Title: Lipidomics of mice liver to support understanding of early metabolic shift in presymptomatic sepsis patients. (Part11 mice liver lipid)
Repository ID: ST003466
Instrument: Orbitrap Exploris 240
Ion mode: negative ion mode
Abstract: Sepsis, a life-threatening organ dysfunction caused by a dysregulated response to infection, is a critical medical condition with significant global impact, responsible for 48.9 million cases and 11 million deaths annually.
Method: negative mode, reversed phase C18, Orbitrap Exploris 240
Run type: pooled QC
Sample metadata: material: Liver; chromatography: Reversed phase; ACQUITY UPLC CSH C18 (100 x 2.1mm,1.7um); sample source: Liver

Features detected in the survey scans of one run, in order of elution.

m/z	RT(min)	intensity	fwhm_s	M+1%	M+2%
1026.076	8.67	2.3e5	10	79	75
832.511	8.67	1.9e5	13	50	-
801.126	8.68	2.0e5	10	70	-
843.167	8.69	1.8e5	15	73	-
752.523	8.69	1.5e5	10	47	-
1007.145	8.70	5.4e5	11	90	82
378.918	8.70	1.7e5	43	-	-
242.943	8.71	4.3e5	45	-	-
869.165	8.71	3.2e5	11	83	106
833.189	8.71	1.6e5	10	82	67
205.840	8.74	2.1e5	39	-	-
207.837	8.74	1.8e5	39	-	-
892.174	8.75	1.4e5	12	-	-
816.576	8.76	1.3e6	11	50	16
884.563	8.77	1.8e5	12	53	17
838.596	8.80	2.9e5	12	49	14
887.565	8.80	2.2e5	9	55	-
508.876	8.85	1.5e5	45	-	-
221.842	8.87	2.8e5	44	-	-
1257.997	8.87	1.7e5	8	72	59
1247.103	8.90	3.7e5	10	116	-
931.131	8.90	1.6e5	9	62	-
929.133	8.90	1.5e5	9	-	-
790.500	8.91	2.6e5	9	49	-
852.470	8.91	1.5e5	8	58	-
842.591	8.91	1.5e5	14	-	-
1131.134	8.92	3.1e5	10	99	94
1199.121	8.92	2.4e5	8	106	-
1123.104	8.92	1.5e5	8	-	-
803.104	8.92	1.4e5	9	82	74
967.177	8.92	1.4e5	7	-	-
854.591	8.94	6.6e5	9	-	-
995.077	8.94	3.7e5	10	93	103
893.153	8.94	2.3e5	9	80	89
1013.088	8.95	5.5e5	9	93	81
1014.566	8.97	5.5e5	11	58	22
936.550	8.97	3.3e5	10	64	-
855.595	8.97	3.1e5	10	34	-
868.562	8.98	7.7e5	10	50	46
775.597	8.98	4.9e5	10	43	14
1144.525	8.98	2.5e5	13	66	23
507.121	8.98	2.1e5	10	-	-
963.561	8.98	1.9e5	10	58	-
993.575	8.98	1.6e5	8	-	-
1060.559	8.98	1.5e5	8	65	-
1082.554	8.98	1.4e5	12	88	-
1009.553	8.99	6.6e5	10	35	11
1050.151	8.99	1.4e5	12	80	-
1066.512	8.99	1.4e5	12	73	-
202.079	9.00	1.2e6	9	12	-
910.206	9.00	1.2e6	8	50	24
970.203	9.00	6.0e5	11	90	85
1076.537	9.00	5.9e5	11	61	23
930.554	9.00	4.5e5	10	49	19
655.068	9.00	3.8e5	8	62	53
745.116	9.00	2.9e5	8	-	-
667.141	9.00	2.8e5	10	-	-
203.087	9.00	2.5e5	8	-	-
895.582	9.00	2.4e5	11	63	-
998.525	9.00	2.2e5	10	53	48
1138.508	9.00	2.2e5	12	53	28
977.171	9.01	8.0e5	10	90	76
889.197	9.01	5.4e5	8	79	75
461.116	9.01	5.0e5	8	39	32
863.162	9.01	3.4e5	8	76	70
981.114	9.01	2.3e5	8	95	78
962.553	9.01	2.2e5	11	-	-
607.328	9.01	2.0e5	48	-	-
668.142	9.01	2.0e5	10	-	-
595.099	9.01	1.8e5	8	60	59
1030.538	9.01	1.6e5	9	65	-
938.550	9.01	1.5e5	12	-	-
936.113	9.01	1.5e5	8	85	53
1008.549	9.02	1.1e6	11	-	-
933.204	9.02	3.3e5	8	78	88
669.140	9.02	1.5e5	9	-	-
968.179	9.02	1.4e5	13	-	-
752.523	9.03	1.4e6	10	52	15
943.184	9.03	1.4e6	10	95	110
973.202	9.03	2.6e5	12	54	31
992.571	9.03	2.1e5	10	-	-
802.127	9.03	2.1e5	9	-	-
746.116	9.03	2.0e5	8	-	-
732.105	9.03	1.9e5	8	-	-
747.116	9.03	1.9e5	7	58	-
1206.495	9.03	1.7e5	12	-	-
508.122	9.03	1.4e5	7	-	-
1071.168	9.04	3.6e5	14	105	102
980.171	9.04	3.5e5	11	57	22
1006.123	9.06	8.3e5	9	90	74
998.086	9.06	3.9e5	13	50	37
215.868	9.06	1.9e5	22	-	-
966.190	9.06	1.7e5	11	88	-
935.112	9.06	1.7e5	9	-	-
229.920	9.06	1.5e5	7	-	-
953.122	9.07	8.7e5	12	82	84
790.539	9.07	2.6e5	12	50	20
905.610	9.07	2.1e5	10	-	-
766.539	9.08	7.2e5	10	46	23
801.126	9.08	3.0e5	8	-	-
803.126	9.08	2.4e5	7	36	20
748.528	9.10	7.0e5	14	54	14
846.547	9.10	4.5e5	10	51	15
904.606	9.11	4.0e5	10	-	-
908.517	9.11	2.5e5	10	48	16
976.506	9.11	1.8e5	8	48	-
1113.135	9.11	1.7e5	10	90	79
221.842	9.18	2.8e5	19	-	-
219.845	9.19	4.7e5	19	-	-
207.837	9.19	2.3e5	17	-	-
205.840	9.19	2.1e5	20	-	-
261.892	9.19	1.4e5	21	-	-
1037.120	9.22	2.1e5	10	99	88
341.049	9.30	4.2e5	74	-	-
854.591	9.31	3.8e5	11	57	18
790.539	9.31	2.8e5	11	57	-
271.007	9.31	1.7e5	36	-	-
204.974	9.32	2.4e5	38	-	-
254.957	9.32	1.5e5	73	-	-
493.242	9.33	9.8e5	35	26	-
252.997	9.33	2.6e5	38	-	-
228.960	9.33	2.1e5	70	-	-
299.002	9.34	7.3e5	38	-	-
1201.120	9.34	1.8e5	10	-	-
249.978	9.35	3.3e5	3	-	-
239.949	9.35	1.9e5	3	-	-
225.897	9.35	1.8e5	3	-	-
995.500	9.35	1.5e5	14	-	-
346.018	9.36	4.6e5	38	-	-
698.513	9.36	1.5e5	11	51	-
877.215	9.38	3.5e5	7	78	60
1199.121	9.38	1.8e5	10	-	-
1202.121	9.38	1.6e5	9	43	-
1003.524	9.39	5.4e5	14	34	-
995.077	9.39	2.3e5	9	-	-
992.494	9.39	2.1e5	14	-	-
822.569	9.39	2.0e5	14	-	-
889.545	9.40	2.7e5	12	51	-
1200.121	9.40	2.2e5	8	-	-
794.547	9.41	1.1e6	12	42	36
936.539	9.41	3.2e5	13	26	-
997.082	9.41	2.9e5	5	-	-
1071.512	9.41	2.8e5	13	-	-
864.535	9.41	2.2e5	13	-	-
1101.251	9.41	1.4e5	7	-	-
1002.521	9.42	9.3e5	14	-	-
1200.466	9.42	1.9e5	13	-	-
966.550	9.42	1.8e5	13	-	-
1102.252	9.42	1.6e5	7	81	52
1018.495	9.42	1.6e5	12	88	52
856.538	9.43	5.2e5	13	57	-
888.537	9.43	3.3e5	12	-	-
930.521	9.43	2.1e5	14	-	-
1004.219	9.43	1.5e5	5	-	-
1138.497	9.43	1.4e5	18	60	-
1133.482	9.43	1.4e5	15	-	-
874.569	9.44	4.9e5	13	28	-
862.534	9.44	4.9e5	13	49	-
728.523	9.44	4.8e5	10	43	-
1064.491	9.44	3.5e5	13	48	-
918.555	9.44	3.1e5	11	57	-
889.251	9.44	2.8e5	8	-	-
866.162	9.44	2.3e5	12	-	-
804.477	9.44	2.3e5	11	48	-
1013.090	9.44	1.6e5	10	-	-
1032.117	9.44	1.5e5	9	37	-
804.496	9.44	1.5e5	8	-	-
940.549	9.45	8.0e5	14	56	16
980.135	9.45	6.6e5	10	84	-
990.167	9.45	5.6e5	9	83	72
983.133	9.45	4.2e5	10	63	-
745.115	9.45	4.0e5	9	69	68
821.565	9.45	3.9e5	14	-	-
657.067	9.45	2.4e5	9	43	-
956.523	9.45	2.1e5	13	66	-
1005.220	9.45	1.8e5	10	70	64
951.519	9.45	1.4e5	5	-	-
202.079	9.46	1.3e6	26	-	-
655.068	9.46	5.2e5	10	-	-
924.510	9.46	2.8e5	14	61	-
1008.474	9.46	1.6e5	13	-	-
203.087	9.47	3.3e5	12	-	-
975.264	9.47	3.0e5	9	-	-
201.071	9.47	1.4e5	28	-	-
889.197	9.48	8.3e5	11	83	75
864.163	9.48	5.0e5	11	-	-
1025.203	9.48	4.6e5	11	-	-
890.251	9.48	1.8e5	9	73	41
940.489	9.48	1.7e5	13	-	-
667.141	9.48	1.5e5	13	60	-
1044.170	9.48	1.4e5	4	91	67
933.215	9.49	9.1e5	10	71	85
865.162	9.49	4.5e5	12	-	-
1011.195	9.49	3.9e5	10	98	71
1070.508	9.49	3.8e5	15	-	-
967.188	9.49	3.0e5	21	-	-
656.068	9.49	3.0e5	9	-	-
849.110	9.49	2.0e5	12	72	-
203.082	9.49	1.5e5	22	-	-
773.113	9.49	1.4e5	6	-	-
